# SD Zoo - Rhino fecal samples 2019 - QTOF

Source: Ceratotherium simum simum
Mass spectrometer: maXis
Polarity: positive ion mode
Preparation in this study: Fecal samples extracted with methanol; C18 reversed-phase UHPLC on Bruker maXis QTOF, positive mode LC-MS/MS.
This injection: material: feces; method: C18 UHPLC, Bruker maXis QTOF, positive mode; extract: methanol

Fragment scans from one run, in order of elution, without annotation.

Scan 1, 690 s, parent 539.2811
123.0417   43
137.0594   26
163.0734   14
179.0658   20
181.0833   48
193.0832   21
195.1008   23
197.0783   19
235.1299   18
237.1101   50
277.1396   14
281.2945   21
282.2793   100
291.1580   14
293.1349   19
295.1515   22
299.3070   19
307.1515   18
351.1806   14
353.1925   17
537.2600   14
537.2964   15

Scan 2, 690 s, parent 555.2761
90.9771   35
123.0415   61
137.0581   30
158.9638   27
177.0906   48
179.0670   39
181.0831   82
193.0849   44
195.1002   72
209.0749   51
223.0942   37
226.9486   25
237.1096   100
251.1276   46
293.1314   36
293.1770   30
295.1515   60
307.1555   30
311.1447   25
351.1761   32
552.6345   36
553.2719   37

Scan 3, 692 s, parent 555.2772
123.0416   79
137.0580   37
158.9660   48
179.0689   30
181.0835   61
193.0818   51
195.0995   46
197.0763   36
209.0751   35
211.0916   37
216.9206   36
223.0941   28
226.9531   36
235.1305   49
237.1091   100
251.1266   56
267.1181   50
295.1511   57
311.1469   32
552.6314   28
553.2668   42
553.2933   41

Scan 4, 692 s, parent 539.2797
123.0422   63
137.0553   18
179.0689   29
181.0837   26
193.0821   23
195.1000   37
209.0774   26
221.1126   19
223.0959   18
237.1101   61
251.1224   26
281.2913   16
282.2792   100
283.2801   16
293.1397   19
295.1497   41
299.3050   18
351.1741   25
353.1934   20
537.2643   29
537.3047   35
539.2753   26

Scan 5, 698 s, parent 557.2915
123.0416   92
137.0598   37
158.9626   42
177.0880   32
179.0680   49
181.0826   67
193.0838   26
195.0988   64
197.0788   62
221.1152   29
223.0923   35
226.9519   26
235.1321   42
237.1092   100
251.1253   34
253.1099   33
295.1517   61
309.1668   42
311.1476   68
425.2130   34
555.2858   34
557.2883   44

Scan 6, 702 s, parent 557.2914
123.0415   94
139.0745   31
158.9644   43
179.0684   49
181.0848   62
193.0812   30
195.0988   56
197.0794   53
223.0928   41
226.9507   47
235.1293   41
237.1088   100
251.0935   31
251.1244   29
253.1027   36
253.1405   48
295.1527   41
309.1653   34
311.1491   53
555.2768   31
555.3185   30
557.2883   50

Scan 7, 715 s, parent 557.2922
123.0417   99
137.0573   51
158.9623   28
179.0695   42
181.0838   75
193.0832   40
195.0987   72
197.0778   28
209.0790   42
216.9228   35
223.0920   27
226.9527   45
237.1098   100
238.1146   27
251.1226   39
253.1053   38
255.1232   31
267.1179   36
295.1497   47
311.1469   27
369.1950   33
557.2911   29

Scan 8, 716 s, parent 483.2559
123.0414   85
137.0572   37
177.0897   27
179.0684   44
181.0827   42
193.0834   38
195.0987   47
197.0787   19
209.0797   23
221.1141   21
223.0945   32
235.1302   52
237.1096   100
251.1228   18
253.1418   22
293.1331   24
295.1505   72
311.1807   18
351.1762   23
353.1956   19
481.2656   35
483.2586   30
